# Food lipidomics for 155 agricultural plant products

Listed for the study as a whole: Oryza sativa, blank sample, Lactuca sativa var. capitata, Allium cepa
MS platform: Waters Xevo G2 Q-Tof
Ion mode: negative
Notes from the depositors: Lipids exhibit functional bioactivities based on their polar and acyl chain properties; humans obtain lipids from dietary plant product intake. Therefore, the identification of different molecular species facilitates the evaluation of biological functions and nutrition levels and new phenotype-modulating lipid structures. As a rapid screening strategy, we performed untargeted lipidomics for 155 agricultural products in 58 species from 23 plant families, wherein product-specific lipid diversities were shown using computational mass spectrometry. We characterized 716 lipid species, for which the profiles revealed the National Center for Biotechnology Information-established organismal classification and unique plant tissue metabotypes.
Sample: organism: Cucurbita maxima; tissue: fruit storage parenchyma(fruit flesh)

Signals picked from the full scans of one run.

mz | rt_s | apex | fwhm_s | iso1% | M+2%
732.435 | 350 | 1.8e2 | 3 | - | -
802.641 | 351 | 3.8e2 | 2 | - | -
759.430 | 351 | 2.7e2 | 2 | - | -
174.958 | 351 | 2.0e2 | 4 | - | -
868.601 | 351 | 5.6e2 | 3 | - | -
699.631 | 351 | 5.3e2 | 2 | - | -
798.612 | 351 | 2.7e2 | 3 | - | -
715.625 | 351 | 2.6e2 | 2 | - | -
695.465 | 351 | 6.3e2 | 8 | - | -
745.629 | 351 | 6.3e2 | 2 | - | -
789.400 | 351 | 3.5e2 | 4 | - | -
144.879 | 351 | 3.2e2 | 2 | - | -
106.041 | 351 | 2.9e2 | 2 | - | -
769.446 | 351 | 2.6e2 | 2 | - | -
733.438 | 351 | 2.4e2 | 2 | - | -
938.537 | 351 | 2.1e2 | 4 | - | -
152.044 | 351 | 2.0e2 | 1 | - | -
142.885 | 351 | 4.8e2 | 1 | - | -
849.634 | 351 | 4.5e2 | 2 | - | -
485.280 | 351 | 3.0e2 | 2 | - | -
824.629 | 352 | 4.7e2 | 2 | - | -
801.626 | 352 | 5.3e2 | 3 | - | -
874.633 | 352 | 5.5e2 | 4 | - | -
842.590 | 352 | 3.6e2 | 3 | - | -
187.945 | 352 | 3.6e2 | 1 | - | -
1055.756 | 352 | 3.6e2 | 4 | - | -
199.808 | 352 | 3.3e2 | 7 | - | -
750.650 | 352 | 2.0e2 | 4 | - | -
257.815 | 352 | 2.0e2 | 4 | - | -
137.008 | 352 | 1.9e2 | 2 | - | -
664.631 | 352 | 2.7e2 | 1 | - | -
768.424 | 352 | 2.0e2 | 1 | - | -
221.839 | 352 | 1.9e2 | 4 | - | -
136.050 | 352 | 1.9e2 | 3 | - | -
694.458 | 353 | 6.6e2 | 1 | - | -
871.619 | 353 | 3.6e2 | 1 | - | -
898.689 | 353 | 3.0e2 | 2 | - | -
802.565 | 353 | 2.8e2 | 2 | - | -
1056.736 | 353 | 2.3e2 | 3 | - | -
127.048 | 353 | 1.9e2 | 6 | - | -
